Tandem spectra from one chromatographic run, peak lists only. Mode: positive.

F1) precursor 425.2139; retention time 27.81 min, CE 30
+++, 33-100%: 67.9612, 75.0911, 104.0035, 173.0012, 182.0151, 217.0711, 251.7390, 298.3085

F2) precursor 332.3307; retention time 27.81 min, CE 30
+++, 33-100%: 149.0594, 214.1363, 332.3303
++, 8-33%: 73.9224, 314.9487

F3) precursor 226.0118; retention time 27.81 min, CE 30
+++, 33-100%: 52.0423, 57.9211, 72.1008, 80.0690, 89.0601, 117.9796, 161.9694, 162.0075, 210.0115

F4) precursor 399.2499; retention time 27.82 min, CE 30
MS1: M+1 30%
+++, 33-100%: 53.9528, 77.9519, 128.0218, 146.1440, 301.9201, 374.3261

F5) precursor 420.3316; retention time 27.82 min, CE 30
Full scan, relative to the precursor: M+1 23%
+++, 33-100%: 171.1377
++, 8-33%: 51.0172, 57.0603, 57.0706, 63.0021, 71.9805, 77.8988, 112.1134, 223.9883, 245.7987, 285.9558, 302.1384, 327.2807, 363.1422, 363.8781, 415.1637

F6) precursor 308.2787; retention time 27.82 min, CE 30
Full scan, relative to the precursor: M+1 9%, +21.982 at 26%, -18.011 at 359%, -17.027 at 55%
+++, 33-100%: 89.0600, 213.1368, 213.1495
++, 8-33%: 74.9817, 148.1010, 185.2267, 207.1593, 299.8369

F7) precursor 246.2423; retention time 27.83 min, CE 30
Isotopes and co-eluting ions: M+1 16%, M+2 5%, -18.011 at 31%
+++, 33-100%: 212.2354, 246.2422
+, 0-8%: 60.0812, 151.9022, 153.8338

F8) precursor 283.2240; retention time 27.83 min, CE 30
+++, 33-100%: 89.0600, 211.9073
++, 8-33%: 53.0600, 71.9203, 73.9136, 152.8846, 161.8636, 161.8749, 165.8295

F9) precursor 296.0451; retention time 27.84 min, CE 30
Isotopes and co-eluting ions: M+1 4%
+++, 33-100%: 212.1837, 212.1964
++, 8-33%: 141.0626, 186.2303, 201.8779, 239.1254, 289.0116

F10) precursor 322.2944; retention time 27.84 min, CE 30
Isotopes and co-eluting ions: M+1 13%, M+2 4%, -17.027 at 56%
+++, 33-100%: 210.7115, 302.5592
++, 8-33%: 70.8396, 72.6596, 89.0601, 95.7506, 128.3360, 173.1491, 268.0078, 289.5930
+, 0-8%: 51.7005, 82.2430, 82.5553, 86.1864, 106.7634

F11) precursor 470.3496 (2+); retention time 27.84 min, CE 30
+++, 33-100%: 211.1936
++, 8-33%: 65.5557, 69.1035, 71.7392, 108.3315, 117.7137, 141.0804, 211.1834, 231.7334, 256.7019, 302.5504, 302.5674, 366.9773, 382.3349, 408.4613, 467.4289, 626.2112, 637.2911
+, 0-8%: 364.1845

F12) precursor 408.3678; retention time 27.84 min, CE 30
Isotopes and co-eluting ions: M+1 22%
+++, 33-100%: 214.2938, 214.3065, 302.5596
++, 8-33%: 53.4432, 79.2708, 92.3965, 136.3139, 147.6978, 159.5900, 296.2697, 296.3664

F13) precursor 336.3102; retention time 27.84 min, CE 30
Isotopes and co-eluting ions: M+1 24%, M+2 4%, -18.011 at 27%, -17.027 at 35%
+++, 33-100%: 89.0601, 151.0963, 212.0430, 212.0554
++, 8-33%: 53.9816, 57.0801, 137.9074, 193.1377, 320.0140

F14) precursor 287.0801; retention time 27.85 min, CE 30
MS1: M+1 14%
+++, 33-100%: 177.0667
++, 8-33%: 50.0336, 85.1027, 184.0165, 209.0318

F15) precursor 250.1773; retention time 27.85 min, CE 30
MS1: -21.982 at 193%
+++, 33-100%: 214.2980, 250.1782
++, 8-33%: 63.3854, 88.4585, 95.0182, 97.7288, 98.1777, 104.2300, 113.2036, 202.5628, 209.4238, 230.8023

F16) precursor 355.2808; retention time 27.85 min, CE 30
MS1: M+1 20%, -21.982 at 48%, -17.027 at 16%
+++, 33-100%: 211.8928
++, 8-33%: 58.0789, 58.9451, 70.0401, 73.0472, 92.9603, 221.2031, 226.1450, 355.2808

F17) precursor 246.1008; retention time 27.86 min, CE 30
+++, 33-100%: 84.9600, 109.1404, 151.0707, 176.1027, 187.0106, 230.0924

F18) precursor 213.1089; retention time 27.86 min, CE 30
+++, 33-100%: 57.0457, 57.9466, 67.0378, 94.0908, 208.1941, 213.1105

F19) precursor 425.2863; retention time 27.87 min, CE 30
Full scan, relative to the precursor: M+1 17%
+++, 33-100%: 425.2858
++, 8-33%: 70.9171, 82.0252, 89.0601, 94.9634, 113.0498, 186.1755, 207.0157

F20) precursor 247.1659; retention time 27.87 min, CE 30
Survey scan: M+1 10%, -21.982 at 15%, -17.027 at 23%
+++, 33-100%: 124.0868
++, 8-33%: 64.9780, 117.9556, 161.8642
+, 0-8%: 135.8331, 157.9829, 194.1559, 201.1195

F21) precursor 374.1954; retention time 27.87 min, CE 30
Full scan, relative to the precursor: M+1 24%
+++, 33-100%: 210.6673
++, 8-33%: 98.3718, 111.2346, 200.6396, 219.5825, 302.5586
+, 0-8%: 50.0365, 56.4144, 61.6730, 70.7986, 77.3125, 87.7521, 163.0746

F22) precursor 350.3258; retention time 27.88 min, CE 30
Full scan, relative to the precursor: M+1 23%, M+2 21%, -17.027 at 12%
+++, 33-100%: 89.0600, 114.0260, 179.2326, 198.0466, 214.1103

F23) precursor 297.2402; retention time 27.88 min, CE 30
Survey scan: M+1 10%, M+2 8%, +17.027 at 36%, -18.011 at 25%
+++, 33-100%: 51.2569, 214.2982, 214.3106
++, 8-33%: 51.3584, 51.8737, 65.6733, 77.3375, 82.0998, 84.0551, 85.5396, 120.1153, 128.3195, 208.2955, 222.6544, 273.3625

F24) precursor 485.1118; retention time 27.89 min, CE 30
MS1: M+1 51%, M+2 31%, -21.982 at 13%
+++, 33-100%: 75.1015, 454.8656, 471.7585, 485.1101

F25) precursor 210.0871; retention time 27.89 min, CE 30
+++, 33-100%: 146.0296, 168.0767
++, 8-33%: 54.9764, 77.0544

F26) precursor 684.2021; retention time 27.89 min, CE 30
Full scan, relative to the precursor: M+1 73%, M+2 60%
+++, 33-100%: 51.9671, 71.0619, 73.0473, 183.1223, 359.0275, 395.1301, 472.1317, 507.2435

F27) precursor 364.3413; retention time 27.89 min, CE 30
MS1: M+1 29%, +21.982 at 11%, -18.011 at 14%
+++, 33-100%: 212.2404, 212.2534
++, 8-33%: 78.9456, 236.8068

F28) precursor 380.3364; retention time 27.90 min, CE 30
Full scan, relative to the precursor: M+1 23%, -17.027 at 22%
+++, 33-100%: 89.0599, 124.8561, 133.0857, 162.8531, 312.2648

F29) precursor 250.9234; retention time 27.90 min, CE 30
+++, 33-100%: 204.8914, 213.2458
++, 8-33%: 58.9191, 59.0498, 107.0737, 122.8602, 172.9794, 227.9075, 244.3098

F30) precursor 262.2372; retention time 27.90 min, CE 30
+++, 33-100%: 90.9771, 262.2372
++, 8-33%: 93.0595, 166.8116, 214.2161, 259.1054

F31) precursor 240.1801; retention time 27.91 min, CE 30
+++, 33-100%: 210.9884
++, 8-33%: 70.9088, 76.9637, 89.0600, 160.1211

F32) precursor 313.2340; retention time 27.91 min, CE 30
+++, 33-100%: 214.2925, 214.3049, 313.2344
++, 8-33%: 50.8066, 66.3041, 67.2130, 70.1891, 70.7017, 71.4777, 82.4588, 98.8034, 111.6181, 137.7146, 148.4845, 149.0230, 159.3870, 220.1094, 302.5529, 302.5690

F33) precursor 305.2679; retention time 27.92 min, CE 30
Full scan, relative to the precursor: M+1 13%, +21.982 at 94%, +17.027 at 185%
+++, 33-100%: 89.0600, 214.8939, 214.9056
++, 8-33%: 57.0704, 123.1630, 152.0108, 291.8338

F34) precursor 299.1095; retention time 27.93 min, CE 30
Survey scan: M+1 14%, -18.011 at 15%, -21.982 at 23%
+++, 33-100%: 214.2510
++, 8-33%: 56.9300, 112.9203, 125.8660, 214.2599, 299.1089

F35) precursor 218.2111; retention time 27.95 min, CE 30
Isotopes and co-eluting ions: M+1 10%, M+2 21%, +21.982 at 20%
+++, 33-100%: 210.8321, 218.2111
++, 8-33%: 155.9715
+, 0-8%: 124.0636, 151.9131, 175.9799

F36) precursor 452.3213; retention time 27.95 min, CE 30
+++, 33-100%: 64.0781, 89.0600, 133.0854, 208.9565, 212.8263, 234.8130

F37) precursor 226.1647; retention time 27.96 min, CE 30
+++, 33-100%: 210.8308
++, 8-33%: 117.9798, 133.0858, 143.9590, 143.9967, 181.1592, 184.8017, 210.8210
+, 0-8%: 86.0800, 113.9572, 115.9643, 161.1937

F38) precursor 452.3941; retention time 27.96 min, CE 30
+++, 33-100%: 89.0600, 213.0972, 213.1105
++, 8-33%: 143.8251, 337.0789, 365.7427

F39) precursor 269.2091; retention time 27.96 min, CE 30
+++, 33-100%: 61.0049, 69.0722, 187.9009, 196.9369

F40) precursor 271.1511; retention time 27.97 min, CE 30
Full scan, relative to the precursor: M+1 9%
+++, 33-100%: 271.1511
++, 8-33%: 70.0898, 78.0606, 163.1070, 229.1041, 234.1054, 242.0458

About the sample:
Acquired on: Thermo Q Exactive HF-X Orbitrap
Method: reversed phase C30, polarity switching
Run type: pooled QC
Sample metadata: sample source: Plasma VLDL Fraction; chromatography: Reversed phase; Thermo Accucore C30 (150 x 2.1 mm, 2.6 µm); sec fraction: QC Pool; material: Blood (plasma)
Data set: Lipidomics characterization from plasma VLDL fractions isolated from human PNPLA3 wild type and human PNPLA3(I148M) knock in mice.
